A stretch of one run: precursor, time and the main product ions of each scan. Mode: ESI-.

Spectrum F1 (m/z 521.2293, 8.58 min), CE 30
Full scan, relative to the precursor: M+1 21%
```text
167.012   7
255.234   100
255.752   3
```

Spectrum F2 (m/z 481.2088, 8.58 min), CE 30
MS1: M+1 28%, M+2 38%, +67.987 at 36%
```text
167.013   7
255.233   100
413.218   4
```

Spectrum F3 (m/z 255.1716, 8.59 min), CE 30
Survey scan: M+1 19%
```text
194.698   100
```

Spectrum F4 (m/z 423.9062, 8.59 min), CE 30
```text
167.012   4
255.233   26
256.237   100
```

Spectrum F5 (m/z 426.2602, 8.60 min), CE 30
```text
158.627   12
256.236   100
257.243   47
258.242   43
```

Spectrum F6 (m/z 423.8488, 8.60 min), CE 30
```text
167.011   5
255.233   23
256.237   100
```

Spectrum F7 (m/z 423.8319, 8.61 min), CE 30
```text
167.011   5
255.233   22
256.237   100
```

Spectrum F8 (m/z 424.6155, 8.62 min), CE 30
```text
255.233   26
256.237   100
```

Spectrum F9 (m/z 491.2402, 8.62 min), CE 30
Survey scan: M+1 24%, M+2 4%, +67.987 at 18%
```text
167.011   7
255.233   100
423.253   4
```

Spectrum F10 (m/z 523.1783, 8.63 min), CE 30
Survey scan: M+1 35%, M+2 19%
```text
100.933   37
163.899   20
164.905   74
193.907   100
194.916   82
339.165   25
411.187   31
421.142   26
523.178   52
```

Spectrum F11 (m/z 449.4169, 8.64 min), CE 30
```text
281.249   100
```

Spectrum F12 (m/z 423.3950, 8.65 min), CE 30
```text
167.011   5
255.233   100
```

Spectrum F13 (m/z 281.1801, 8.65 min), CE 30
```text
124.611   100
```

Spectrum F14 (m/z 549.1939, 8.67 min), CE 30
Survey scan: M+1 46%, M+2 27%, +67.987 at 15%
```text
164.905   58
178.884   85
193.908   70
194.915   82
255.234   100
266.936   47
267.947   38
423.250   46
549.193   67
```

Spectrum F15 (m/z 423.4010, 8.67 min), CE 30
```text
167.011   6
255.233   100
```

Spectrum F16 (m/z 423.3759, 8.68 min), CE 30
```text
167.011   6
255.233   100
```

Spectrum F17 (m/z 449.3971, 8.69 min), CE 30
```text
281.249   100
```

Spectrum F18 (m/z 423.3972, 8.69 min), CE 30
```text
167.011   6
255.233   100
```

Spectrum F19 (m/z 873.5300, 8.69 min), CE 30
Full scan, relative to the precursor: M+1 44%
```text
100.934   7
130.944   16
131.945   9
171.824   3
255.235   19
281.249   50
423.253   82
449.269   100
```

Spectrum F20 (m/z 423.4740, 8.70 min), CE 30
```text
167.011   6
255.233   100
```

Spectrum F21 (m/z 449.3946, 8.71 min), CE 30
```text
281.249   100
```

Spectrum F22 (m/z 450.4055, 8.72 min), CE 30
```text
281.249   24
282.252   100
282.353   6
```

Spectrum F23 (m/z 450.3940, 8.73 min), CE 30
```text
281.249   19
282.252   100
```

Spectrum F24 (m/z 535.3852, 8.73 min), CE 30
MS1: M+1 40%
```text
255.230   60
489.380   100
```

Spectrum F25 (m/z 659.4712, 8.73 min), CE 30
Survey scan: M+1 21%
```text
152.995   11
253.220   12
255.233   100
423.253   74
```

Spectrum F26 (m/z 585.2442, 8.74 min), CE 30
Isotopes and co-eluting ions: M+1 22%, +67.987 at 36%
```text
281.250   100
422.021   3
449.267   33
```

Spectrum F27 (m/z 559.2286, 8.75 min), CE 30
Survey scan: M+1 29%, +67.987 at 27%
```text
177.673   5
255.234   100
423.254   46
```

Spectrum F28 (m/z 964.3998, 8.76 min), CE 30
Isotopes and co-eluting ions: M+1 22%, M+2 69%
```text
423.256   100
449.261   51
```

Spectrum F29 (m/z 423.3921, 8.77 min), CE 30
```text
167.011   6
255.233   100
```

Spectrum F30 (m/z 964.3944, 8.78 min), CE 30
```text
802.534   100
```

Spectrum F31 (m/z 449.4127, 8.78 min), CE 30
```text
281.249   100
```

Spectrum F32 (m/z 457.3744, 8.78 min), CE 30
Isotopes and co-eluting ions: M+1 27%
```text
313.255   10
331.265   9
385.316   100
457.375   35
```

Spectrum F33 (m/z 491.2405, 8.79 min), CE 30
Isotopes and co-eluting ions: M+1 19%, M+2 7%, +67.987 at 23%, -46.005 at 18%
```text
167.012   8
255.233   100
423.253   5
```

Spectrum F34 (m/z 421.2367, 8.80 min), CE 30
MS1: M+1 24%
```text
185.023   100
```

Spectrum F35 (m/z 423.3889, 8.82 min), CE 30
```text
167.012   7
255.233   100
```

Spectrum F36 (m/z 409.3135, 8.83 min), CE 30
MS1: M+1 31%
```text
335.236   11
409.312   100
```

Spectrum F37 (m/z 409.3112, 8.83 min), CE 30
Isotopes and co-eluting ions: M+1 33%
```text
335.239   9
409.311   100
```

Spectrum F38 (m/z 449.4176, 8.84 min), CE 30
```text
281.249   100
```

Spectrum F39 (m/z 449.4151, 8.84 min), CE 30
```text
281.249   100
```

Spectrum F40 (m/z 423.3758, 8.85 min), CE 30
```text
167.011   6
255.233   100
```

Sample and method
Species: Ipomoea batatas
Instrument: Shimadzu LCMS-9030
Preparation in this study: Leaves ground in liquid nitrogen, extracted with 80% ice-cold methanol, sonicated, centrifuged, filtered (0.22 µm). Reversed-phase C18 UHPLC, Shimadzu LCMS-9030 qTOF, negative mode.
Study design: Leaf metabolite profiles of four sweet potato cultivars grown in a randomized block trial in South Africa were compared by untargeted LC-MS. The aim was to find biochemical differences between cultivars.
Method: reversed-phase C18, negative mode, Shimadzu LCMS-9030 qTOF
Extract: 80% methanol
Strain: Bellevue
Material: leaves
Dataset: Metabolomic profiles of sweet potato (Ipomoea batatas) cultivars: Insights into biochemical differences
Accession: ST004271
